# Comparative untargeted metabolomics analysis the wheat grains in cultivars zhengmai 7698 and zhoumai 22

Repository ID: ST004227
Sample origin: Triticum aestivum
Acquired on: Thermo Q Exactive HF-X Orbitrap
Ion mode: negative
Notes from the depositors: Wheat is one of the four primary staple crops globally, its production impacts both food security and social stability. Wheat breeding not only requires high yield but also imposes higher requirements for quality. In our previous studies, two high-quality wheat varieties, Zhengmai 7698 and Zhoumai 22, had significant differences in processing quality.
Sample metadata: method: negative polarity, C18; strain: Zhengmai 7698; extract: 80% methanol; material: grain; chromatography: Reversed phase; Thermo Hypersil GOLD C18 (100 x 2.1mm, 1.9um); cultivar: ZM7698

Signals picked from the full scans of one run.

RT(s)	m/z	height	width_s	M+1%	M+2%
688	713.650	1.2e6	15	-	-
688	780.827	3.1e6	9	15	-
689	712.839	5.2e6	11	-	-
689	492.899	2.6e6	14	-	-
689	560.886	2.0e6	13	20	23
690	712.647	2.7e6	14	-	-
690	666.641	2.5e6	15	50	-
691	605.406	3.9e6	5	40	-
691	798.647	1.6e6	12	50	-
691	690.845	1.3e6	16	-	-
691	842.797	2.6e6	12	19	-
691	622.857	2.1e6	19	-	-
691	304.906	1.8e6	4	-	-
691	637.589	1.5e6	15	-	-
691	910.785	1.2e6	9	-	-
692	424.912	3.7e6	19	-	-
692	652.589	1.0e6	14	-	-
693	669.495	1.5e6	6	40	-
693	174.973	1.4e6	9	-	-
693	774.810	5.1e6	15	-	-
693	174.944	1.8e6	8	-	-
694	121.028	5.1e6	41	-	-
694	260.902	1.5e6	29	-	-
694	511.304	2.9e6	7	26	-
695	855.504	2.3e6	25	-	-
695	680.821	1.1e6	19	-	-
696	174.962	2.5e6	6	-	-
696	174.911	2.3e6	6	-	-
696	737.808	1.1e6	8	-	-
697	703.814	1.4e6	14	-	-
697	512.869	1.2e6	21	-	-
697	904.768	1.8e6	16	24	-
697	341.306	1.7e6	6	-	-
697	640.837	1.4e6	22	54	92
697	932.519	1.0e6	25	-	-
698	836.780	4.3e6	17	-	-
698	554.869	2.9e6	20	-	-
698	865.509	2.2e6	10	53	-
698	856.506	1.3e6	24	-	-
698	534.489	1.2e6	8	38	-
698	750.530	6.9e6	9	46	37
698	174.948	4.3e6	18	-	-
698	365.342	2.9e6	8	23	-
700	174.999	2.7e6	3	-	-
700	828.542	2.1e6	9	51	-
700	669.820	1.8e6	11	-	-
700	604.842	1.2e6	11	-	-
700	846.506	1.1e6	7	-	-
701	133.017	6.6e6	16	-	-
701	616.840	1.8e6	17	-	-
701	734.799	1.8e6	11	-	-
701	704.799	1.3e6	14	-	-
701	844.511	1.0e6	11	-	-
701	639.838	2.7e6	20	-	-
701	174.911	2.3e6	5	-	-
701	702.807	1.8e6	17	-	-
701	769.796	1.5e6	16	-	-
701	684.828	1.4e6	18	29	-
701	763.778	1.1e6	14	-	-
701	305.007	1.1e6	9	-	-
702	572.851	1.9e6	24	-	-
702	635.826	1.8e6	12	-	-
702	636.809	1.6e6	12	-	-
702	666.811	1.6e6	11	-	-
702	798.506	1.4e6	9	46	-
702	174.835	1.1e6	6	-	-
702	567.839	1.1e6	16	-	-
702	833.771	1.1e6	13	-	-
703	634.821	1.6e6	23	-	-
703	144.922	1.6e6	23	-	-
703	799.777	1.1e6	12	-	-
703	892.733	1.4e6	14	-	-
703	304.812	1.1e6	4	-	-
704	606.818	2.0e6	15	-	-
704	548.853	1.4e6	16	-	-
704	762.775	5.7e6	13	-	-
704	830.763	4.6e6	14	-	-
704	173.926	4.1e6	13	20	-
704	574.839	2.1e6	16	-	-
704	960.720	1.4e6	11	-	-
704	765.784	1.3e6	11	72	-
704	852.754	1.0e6	14	-	-
705	744.555	4.1e6	14	45	12
705	438.865	3.7e6	14	-	-
705	174.962	3.3e6	5	-	-
705	716.778	2.9e6	14	21	-
705	648.791	2.5e6	11	-	-
705	304.894	2.4e6	18	-	-
705	800.546	1.9e6	24	-	-
705	784.767	1.8e6	14	21	-
705	822.530	1.7e6	9	44	-
705	674.805	1.7e6	15	-	-
705	601.833	1.5e6	11	-	-
705	966.738	1.5e6	16	-	-
705	731.790	1.4e6	5	-	-
705	304.930	1.4e6	11	-	-
705	742.791	1.3e6	15	-	-
705	856.608	1.1e6	10	40	-
705	538.830	1.1e6	14	-	-
705	221.624	1.0e6	9	-	-
706	694.788	3.5e6	12	23	-
706	898.751	2.9e6	14	-	-
706	671.511	1.6e6	7	36	-
706	875.461	1.3e6	9	47	-
706	872.564	1.1e6	12	50	-
706	813.491	1.1e6	28	-	-
706	304.941	1.0e6	3	-	-
706	506.851	2.9e6	15	-	-
706	828.580	2.8e6	9	52	-
706	849.514	1.2e6	8	48	-
707	580.803	1.2e6	11	-	-
707	767.532	1.4e6	8	-	-
708	174.997	3.0e6	11	-	-
708	736.493	1.0e6	6	-	-
710	174.940	1.4e6	10	-	-
710	758.764	1.2e6	16	-	-
711	321.904	6.0e6	6	-	-
711	424.843	5.4e6	10	9	29
711	128.877	5.2e6	7	-	-
711	560.819	4.0e6	14	13	43
711	500.849	3.3e6	6	-	-
711	438.879	3.1e6	6	-	-
711	628.806	2.8e6	15	-	-
711	174.962	2.5e6	5	-	-
711	622.789	2.1e6	12	-	-
711	444.897	1.4e6	6	-	-
711	554.802	1.4e6	12	-	-
711	298.878	1.3e6	7	-	-
711	698.796	1.3e6	11	-	-
711	508.804	1.1e6	8	-	-
711	451.862	1.1e6	7	-	-
711	440.816	1.0e6	7	-	-
711	280.905	1.0e6	7	-	-
711	126.880	7.8e6	7	-	-
711	362.873	6.4e6	7	-	-
711	308.921	5.8e6	5	-	-
711	430.860	5.4e6	10	6	34
711	172.867	5.2e6	8	-	-
711	492.831	4.4e6	12	10	35
711	178.962	4.4e6	5	-	-
711	230.905	4.1e6	4	-	-
711	154.898	3.6e6	4	-	-
711	310.858	3.2e6	8	-	-
711	170.832	3.0e6	5	-	-
711	284.856	2.7e6	4	-	-
711	376.909	2.7e6	5	-	-
711	152.944	2.7e6	6	-	-
711	234.912	2.4e6	8	-	-
711	364.869	2.3e6	6	-	-
711	136.968	2.1e6	6	-	-
711	134.894	2.1e6	5	-	-
711	568.838	2.1e6	5	-	-
711	506.869	2.0e6	6	-	-
711	360.863	1.9e6	4	-	-
711	205.839	1.9e6	3	-	-
711	201.889	1.9e6	5	-	-
711	278.908	1.9e6	6	-	-
711	690.777	1.9e6	14	-	-
711	168.835	1.8e6	6	-	-
711	207.836	1.8e6	4	-	-
711	157.862	1.8e6	5	-	-
711	158.846	1.7e6	4	-	-
711	195.953	1.7e6	4	-	-
711	636.825	1.7e6	5	-	-
711	286.854	1.6e6	5	-	-
711	181.917	1.6e6	4	-	-
711	172.829	1.5e6	5	-	-
711	168.934	1.5e6	4	-	-
711	696.794	1.5e6	23	-	-
711	630.807	1.4e6	9	-	-
711	244.940	1.4e6	5	-	-
711	232.902	1.4e6	4	-	-
711	173.894	1.4e6	6	-	-
711	163.897	1.2e6	8	-	-
711	203.886	1.2e6	5	-	-
711	187.860	1.2e6	5	-	-
711	159.859	1.1e6	5	-	-
711	298.893	1.1e6	4	-	-
711	312.855	1.1e6	9	-	-
711	111.974	1.1e6	5	-	-
711	446.834	1.1e6	9	-	-
711	574.855	1.0e6	5	-	-
711	174.864	1.0e6	8	-	-
712	156.895	2.6e6	4	-	-
712	168.920	1.4e6	6	-	-
712	259.934	1.3e6	6	-	-
712	389.892	1.2e6	6	-	-
712	378.846	1.2e6	8	-	-
712	148.949	1.2e6	5	-	-
712	576.793	1.1e6	10	-	-
713	174.970	1.4e6	6	-	-
713	144.991	1.1e6	9	-	-
717	174.910	1.2e6	4	-	-
717	121.028	7.6e6	22	-	-
